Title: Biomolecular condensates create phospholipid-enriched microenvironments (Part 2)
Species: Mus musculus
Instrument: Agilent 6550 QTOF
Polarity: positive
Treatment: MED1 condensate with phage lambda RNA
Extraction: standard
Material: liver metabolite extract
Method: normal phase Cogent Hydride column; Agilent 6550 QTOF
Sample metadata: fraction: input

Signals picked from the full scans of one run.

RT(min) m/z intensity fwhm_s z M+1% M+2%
0.17 158.2 3.8e3 5 - - -
0.17 287.2 1.1e3 16 - - -
0.17 173.1 1.1e3 8 - - -
0.17 421.4 9.3e2 15 - - -
0.17 306.2 6.0e2 6 - - -
0.18 269.2 6.5e3 6 - - -
0.18 342.3 4.4e3 3 - - -
0.18 312.3 1.2e3 17 - - -
0.20 125.1 2.2e3 9 - - -
0.20 694.1 8.9e2 23 - - -
0.20 479.4 8.8e2 4 - - -
0.21 271.2 2.0e3 18 - - -
0.21 295.3 1.9e3 7 - - -
0.21 265.2 1.7e3 8 - - -
0.21 256.2 1.7e3 6 - - -
0.21 407.4 1.2e3 7 - - -
0.21 538.5 8.5e2 11 - - -
0.21 386.4 7.9e2 5 - - -
0.21 294.2 7.0e2 6 - - -
0.21 119.1 7.0e2 4 - - -
0.21 622.6 6.1e2 10 - - -
0.23 185.2 6.4e3 12 - - -
0.23 453.4 1.2e3 24 - - -
0.23 135.1 9.1e2 12 - - -
0.23 304.2 9.0e2 13 - - -
0.23 451.4 8.6e2 8 - - -
0.23 438.4 8.3e2 14 - - -
0.23 497.5 7.7e2 10 - - -
0.23 319.2 7.2e2 18 - - -
0.23 443.4 6.0e2 15 - - -
0.25 264.2 2.2e3 8 - - -
0.25 129.1 2.0e3 9 - - -
0.25 521.5 6.9e2 17 - - -
0.26 309.3 2.0e3 7 - - -
0.26 381.4 1.5e3 11 - - -
0.26 291.2 7.9e2 6 - - -
0.26 461.3 7.0e2 7 - - -
0.26 261.2 6.0e2 5 - - -
0.28 158.2 4.2e3 10 - - -
0.28 255.2 4.0e3 6 - - -
0.28 216.2 2.3e3 25 - - -
0.28 318.3 8.2e2 5 - - -
0.28 458.4 7.2e2 8 - - -
0.28 142.1 6.0e2 11 - - -
0.30 371.3 2.8e3 8 - - -
0.31 393.4 1.1e3 14 - - -
0.31 184.1 1.0e3 8 - - -
0.31 361.3 9.0e2 16 - - -
0.31 457.4 7.5e2 11 - - -
0.33 265.2 2.1e3 13 - - -
0.33 335.3 1.2e3 20 - - -
0.33 113.1 1.1e3 14 - - -
0.33 524.5 7.7e2 9 - - -
0.33 338.3 6.6e2 7 - - -
0.33 348.3 5.8e2 10 - - -
0.35 325.3 3.7e3 20 - - -
0.35 211.2 3.6e3 11 - - -
0.35 197.2 3.0e3 6 - - -
0.35 251.2 2.2e3 7 - - -
0.35 395.4 2.0e3 13 - - -
0.35 365.3 1.3e3 18 - - -
0.35 444.4 1.2e3 9 - - -
0.35 270.2 1.2e3 10 - - -
0.35 250.2 9.6e2 8 - - -
0.35 441.4 8.9e2 16 - - -
0.35 177.1 8.2e2 4 - - -
0.35 218.2 8.1e2 12 - - -
0.35 525.5 7.6e2 9 - - -
0.35 431.3 7.3e2 16 - - -
0.35 206.2 7.2e2 11 - - -
0.35 303.2 7.1e2 6 - - -
0.35 483.5 7.1e2 17 - - -
0.35 501.4 6.5e2 10 - - -
0.35 433.3 6.1e2 8 - - -
0.35 567.5 5.1e2 6 - - -
0.36 353.3 2.5e3 11 - - -
0.36 468.5 1.4e3 20 - - -
0.36 43.0 8.8e2 6 - - -
0.36 172.1 8.0e2 12 - - -
0.36 417.3 7.2e2 14 - - -
0.38 157.1 2.6e3 4 - - -
0.38 365.3 1.5e3 11 - - -
0.38 399.4 1.5e3 13 - - -
0.38 145.1 1.0e3 23 - - -
0.38 407.4 8.3e2 9 - - -
0.38 507.5 7.4e2 11 - - -
0.38 375.3 6.8e2 16 - - -
0.40 125.1 2.0e3 5 - - -
0.40 409.4 1.6e3 27 - - -
0.40 209.2 1.2e3 14 - - -
0.40 173.1 1.1e3 7 - - -
0.40 253.3 1.1e3 12 - - -
0.40 389.3 6.8e2 22 - - -
0.40 177.2 6.8e2 9 - - -
0.41 199.2 6.3e3 12 - - -
0.41 372.3 2.5e3 13 1 34 -
0.41 207.1 1.3e3 9 - - -
0.41 163.1 1.2e3 18 - - -
0.41 466.4 8.8e2 12 - - -
0.41 554.5 8.7e2 11 - - -
0.43 538.5 1.2e3 8 - - -
0.43 340.3 1.1e3 10 - - -
0.43 183.2 1.1e3 12 - - -
0.43 198.2 1.1e3 9 - - -
0.43 482.5 1.1e3 16 - - -
0.43 493.5 1.1e3 14 - - -
0.43 206.1 9.5e2 7 - - -
0.43 509.4 8.8e2 18 - - -
0.45 307.3 1.1e3 24 - - -
0.45 346.3 9.6e2 21 - - -
0.45 495.5 8.1e2 9 - - -
0.45 540.5 7.9e2 17 - - -
0.45 565.5 7.5e2 9 - - -
0.46 137.1 1.1e3 8 - - -
0.46 566.5 1.1e3 17 - - -
0.46 552.5 1.1e3 10 - - -
0.46 396.4 9.2e2 9 - - -
0.46 385.4 9.0e2 5 - - -
0.46 373.3 8.7e2 9 - - -
0.46 262.2 7.8e2 9 - - -
0.46 459.4 7.7e2 11 - - -
0.46 282.2 6.8e2 8 - - -
0.46 225.2 6.7e2 8 - - -
0.46 473.4 5.9e2 9 - - -
0.48 413.4 1.1e3 10 - - -
0.48 496.5 9.9e2 9 - - -
0.48 580.6 7.2e2 14 - - -
0.48 291.2 7.1e2 9 - - -
0.48 442.4 6.9e2 5 - - -
0.50 414.4 1.4e3 8 - - -
0.50 428.4 1.3e3 6 - - -
0.50 524.5 9.6e2 17 - - -
0.50 479.4 8.9e2 20 - - -
0.50 405.3 5.9e2 8 - - -
0.51 158.2 5.5e3 10 - - -
0.51 211.2 2.2e3 6 - - -
0.51 280.2 1.0e3 12 - - -
0.51 149.1 9.0e2 9 - - -
0.51 568.5 8.2e2 6 - - -
0.53 379.4 1.2e3 5 - - -
0.59 325.3 3.5e4 4 - - -
0.59 136.1 3.3e4 19 - - -
0.59 127.1 3.2e4 7 - - -
0.59 118.1 2.9e4 19 - - -
0.59 675.1 2.7e4 5 1 46 -
0.59 302.0 2.4e4 14 - - -
0.59 344.2 2.4e4 42 - - -
0.59 419.3 2.3e4 42 - - -
0.59 428.4 2.3e4 5 - - -
0.59 239.1 2.2e4 43 - - -
0.59 418.2 2.0e4 38 - - -
0.59 209.1 1.9e4 44 - - -
0.59 426.4 1.6e4 7 - - -
0.59 427.3 1.3e4 12 - - -
0.59 440.4 1.1e4 11 - - -
0.61 966.2 3.1e4 5 - - -
0.61 633.1 3.0e4 5 1 61 -
0.61 342.3 2.7e4 5 - - -
0.61 384.0 2.7e4 16 - - -
0.61 414.4 2.6e4 6 - - -
0.61 223.2 2.5e4 4 - - -
0.61 377.1 2.4e4 10 - - -
0.61 671.1 2.3e4 10 - - -
0.61 260.2 2.2e4 4 - - -
0.61 177.1 2.2e4 18 - - -
0.61 249.1 2.1e4 39 - - -
0.61 147.1 2.0e4 9 - - -
0.61 251.2 1.9e4 4 - - -
0.61 281.2 1.9e4 5 - - -
0.61 444.4 1.8e4 5 - - -
0.61 413.4 1.8e4 13 - - -
0.61 217.1 1.7e4 16 - - -
0.61 167.1 1.7e4 18 - - -
0.61 191.1 1.7e4 16 - - -
0.61 159.1 1.6e4 41 - - -
0.61 700.0 1.5e4 12 - - -
0.61 265.1 1.5e4 41 - - -
0.61 406.0 1.5e4 13 - - -
0.61 217.1 1.5e4 13 - - -
0.61 385.1 1.5e4 16 - - -
0.61 983.1 1.4e4 15 - - -
0.61 304.2 1.3e4 43 - - -
0.61 224.1 1.3e4 42 - - -
0.61 288.0 1.2e4 9 - - -
0.61 342.2 1.2e4 42 - - -
0.61 155.1 1.2e4 3 - - -
0.61 349.0 1.1e4 4 - - -
0.61 339.0 1.1e4 6 - - -
0.61 205.1 1.0e4 16 - - -
0.61 401.3 1.0e4 12 - - -
0.61 368.3 9.6e3 5 - - -
0.61 325.0 8.5e3 10 - - -
0.61 403.3 8.4e3 15 - - -
0.61 387.3 7.9e3 4 - - -
0.61 384.4 7.7e3 3 - - -
0.63 181.1 3.2e4 5 - - -
0.63 328.3 3.1e4 12 - - -
0.63 413.3 1.6e4 5 - - -
0.63 242.1 1.2e4 41 - - -
0.63 283.2 1.2e4 41 - - -
0.63 379.3 1.1e4 10 - - -
0.63 259.1 1.1e4 14 - - -
0.63 551.1 1.0e4 14 - - -
0.65 273.2 2.8e4 6 - - -
0.65 273.2 2.1e4 10 - - -
0.65 137.1 2.0e4 7 - - -
0.65 279.2 1.5e4 6 - - -
0.65 269.2 1.4e4 40 - - -
0.65 400.1 1.3e4 15 - - -
0.65 195.1 1.3e4 42 - - -
0.65 580.1 1.2e4 13 - - -
0.65 231.1 1.0e4 7 - - -
0.65 316.1 1.0e4 19 - - -
0.65 297.2 9.8e3 12 - - -
0.65 221.1 9.4e3 8 - - -
0.65 331.2 8.7e3 8 - - -
0.65 451.4 7.1e3 8 - - -
0.66 132.1 3.0e4 41 - - -
0.66 332.2 2.8e4 7 - - -
0.66 319.1 1.4e4 13 - - -
0.66 153.1 1.3e4 16 - - -
0.66 214.2 1.2e4 8 - - -
0.66 467.4 1.1e4 7 - - -
0.66 348.2 1.0e4 6 - - -
0.68 181.1 3.4e4 8 - - -
0.68 174.1 1.8e4 27 - - -
0.68 295.2 1.8e4 30 - - -
0.68 647.1 1.8e4 17 - - -
0.68 279.2 1.7e4 14 - - -
0.68 155.1 1.5e4 5 - - -
0.68 426.4 1.3e4 43 - - -
0.68 168.1 1.2e4 41 - - -
0.68 230.1 8.4e3 11 - - -
0.69 202.1 2.4e4 17 - - -
0.69 256.2 2.1e4 28 - - -
0.69 173.1 1.8e4 43 - - -
0.69 139.1 1.4e4 10 - - -
0.69 453.4 1.2e4 10 - - -
0.69 440.4 1.2e4 21 - - -
0.69 583.2 9.8e3 11 - - -
0.69 321.3 7.6e3 5 - - -
0.69 197.2 7.3e3 9 - - -
0.71 360.3 3.3e4 11 - - -
0.71 300.3 3.3e4 11 - - -
0.71 418.1 2.8e4 14 - - -
0.71 245.2 1.5e4 16 - - -
0.71 427.4 1.4e4 15 - - -
0.71 393.3 1.3e4 41 - - -
0.71 135.1 1.0e4 12 - - -
0.71 235.2 9.8e3 10 - - -
0.71 353.3 9.7e3 14 - - -
0.73 388.3 2.9e4 11 - - -
0.73 270.2 2.5e4 21 - - -
0.73 298.3 2.1e4 11 - - -
0.73 185.2 2.0e4 43 - - -
0.73 298.2 1.8e4 15 - - -
0.73 270.2 1.6e4 14 - - -
0.73 428.4 1.5e4 17 - - -
0.73 697.3 1.4e4 14 - - -
0.73 151.1 1.3e4 10 - - -
0.73 441.4 1.1e4 15 - - -
0.73 231.1 1.1e4 9 - - -
0.73 251.2 1.0e4 43 - - -
0.74 251.2 2.5e4 11 - - -
0.74 155.1 1.6e4 7 - - -
0.74 284.3 8.9e3 12 - - -
0.74 289.2 8.5e3 9 - - -
0.76 332.2 3.2e4 6 1 36 -
0.76 125.1 2.6e4 25 - - -
0.76 279.2 1.9e4 42 - - -
0.76 243.1 1.7e4 24 - - -
0.76 567.0 1.4e4 12 - - -
0.76 244.1 1.2e4 16 - - -
0.76 207.1 1.2e4 17 - - -
0.76 309.2 1.1e4 42 - - -
0.76 454.4 1.1e4 23 - - -
0.76 157.1 9.2e3 23 - - -
0.76 212.1 8.4e3 10 - - -
0.76 254.1 8.4e3 12 - - -
0.78 286.2 3.3e4 16 - - -
0.78 901.2 3.2e4 17 1 34 -
0.78 229.2 2.7e4 42 - - -
0.78 86.1 2.5e4 42 - - -
0.78 270.2 2.5e4 13 - - -
0.78 255.2 1.9e4 17 - - -
0.78 930.2 1.7e4 17 - - -
0.78 323.2 1.4e4 42 - - -
0.78 186.1 1.1e4 9 - - -
0.78 203.1 1.1e4 32 - - -
0.78 163.1 9.6e3 33 - - -
0.78 580.1 9.1e3 17 - - -
0.79 371.1 3.4e4 18 - - -
0.79 346.3 3.3e4 16 - - -
0.79 145.1 3.0e4 42 - - -
0.79 286.2 1.5e4 41 - - -
0.79 187.1 1.4e4 41 - - -
0.79 231.2 1.2e4 30 - - -
0.79 114.1 9.9e3 25 - - -
0.81 300.3 3.4e4 12 - - -
0.81 242.2 2.3e4 40 - - -
0.81 189.1 2.3e4 17 - - -
0.81 200.1 2.0e4 43 - - -
0.81 444.3 1.4e4 11 - - -
0.81 151.1 1.2e4 37 - - -
0.81 348.2 1.2e4 10 - - -
0.81 102.1 1.1e4 17 - - -
0.81 481.4 1.0e4 26 - - -
0.81 143.1 9.5e3 20 - - -
0.83 181.1 3.4e4 4 - - -
0.83 316.2 3.3e4 18 - - -
0.83 399.3 2.3e4 28 - - -
0.83 156.1 2.1e4 23 - - -
0.83 413.4 1.8e4 12 - - -
0.83 399.3 1.1e4 19 - - -
0.84 652.0 2.0e4 4 - - -
0.84 371.2 1.8e4 37 - - -
0.84 234.1 1.2e4 39 - - -
0.84 323.1 1.1e4 22 - - -
0.86 332.2 3.1e4 6 - - -
0.86 427.4 1.5e4 4 - - -
0.86 600.3 9.6e3 9 - - -
0.88 247.1 2.9e4 32 - - -
0.88 386.3 2.9e4 21 - - -
0.88 386.3 1.2e4 31 - - -
0.88 365.3 1.2e4 23 - - -
0.88 334.2 1.1e4 21 - - -
0.88 331.2 1.1e4 30 - - -
0.88 469.4 8.0e3 5 - - -
0.88 263.2 7.6e3 7 - - -
0.89 383.4 3.1e4 22 - - -
0.89 416.3 2.9e4 25 - - -
0.89 674.3 2.8e4 9 1 36 -
0.89 137.1 2.4e4 19 - - -
0.89 675.2 1.9e4 8 - - -
0.89 689.2 1.7e4 9 - - -
0.89 632.2 1.7e4 8 - - -
0.89 350.3 1.4e4 38 - - -
0.89 351.3 1.1e4 42 - - -
0.89 703.2 1.0e4 5 - - -
0.89 281.1 9.0e3 25 - - -
0.91 408.4 2.9e4 10 - - -
0.91 414.4 2.5e4 8 - - -
0.91 319.3 2.3e4 9 - - -
0.91 364.3 2.0e4 9 - - -
0.91 337.3 1.8e4 15 - - -
0.91 428.4 1.8e4 14 - - -
0.91 695.4 1.4e4 9 - - -
0.91 235.2 1.1e4 31 - - -
0.91 451.4 9.4e3 29 - - -
0.91 321.3 9.0e3 13 - - -
0.93 411.3 2.1e4 43 - - -
0.93 281.2 2.0e4 27 - - -
0.93 363.3 2.0e4 6 - - -
0.93 343.2 1.9e4 29 - - -
0.93 372.2 1.8e4 41 - - -
0.93 151.1 1.5e4 30 - - -
0.93 349.2 1.3e4 10 - - -
0.93 474.3 1.0e4 4 - - -
0.93 345.2 8.5e3 37 - - -
0.94 381.3 3.5e4 19 1 33 -
0.94 903.4 2.6e4 11 1 59 -
0.94 395.3 2.2e4 27 - - -
0.94 279.2 2.0e4 20 - - -
0.94 413.4 1.9e4 8 - - -
0.94 427.4 1.7e4 11 - - -
0.94 510.5 1.5e4 8 - - -
0.94 335.2 1.5e4 11 - - -
0.94 323.2 1.3e4 38 - - -
0.94 423.4 1.3e4 42 - - -
0.94 481.5 1.2e4 14 - - -
0.94 437.4 1.2e4 44 - - -
0.94 495.5 1.2e4 37 - - -
0.94 359.3 9.9e3 26 - - -
0.94 352.2 9.1e3 29 - - -
0.94 196.1 8.3e3 23 - - -
0.94 537.5 7.8e3 7 - - -
0.96 385.3 2.6e4 35 - - -
0.96 409.4 2.3e4 42 - - -
0.96 179.1 2.3e4 41 - - -
0.96 548.3 1.7e4 5 - - -
0.96 348.2 1.4e4 17 - - -
0.96 362.3 1.4e4 23 - - -
0.96 429.2 1.2e4 4 - - -
0.96 354.3 1.1e4 43 - - -
0.96 373.3 1.1e4 29 - - -
0.96 135.1 1.0e4 14 - - -
0.96 368.3 1.0e4 37 - - -
0.96 484.4 9.6e3 25 - - -
0.96 387.3 9.2e3 15 - - -
0.96 379.3 8.2e3 27 - - -
0.97 582.3 3.3e4 6 1 40 -
0.97 526.4 2.9e4 34 - - -
0.97 399.3 2.4e4 16 - - -
0.97 256.2 2.0e4 20 - - -
0.97 155.1 1.8e4 14 - - -
0.97 207.1 1.5e4 36 - - -
0.97 237.1 1.4e4 43 - - -
0.97 125.1 1.3e4 42 - - -
0.97 687.4 1.3e4 5 - - -
0.97 365.3 1.2e4 29 - - -
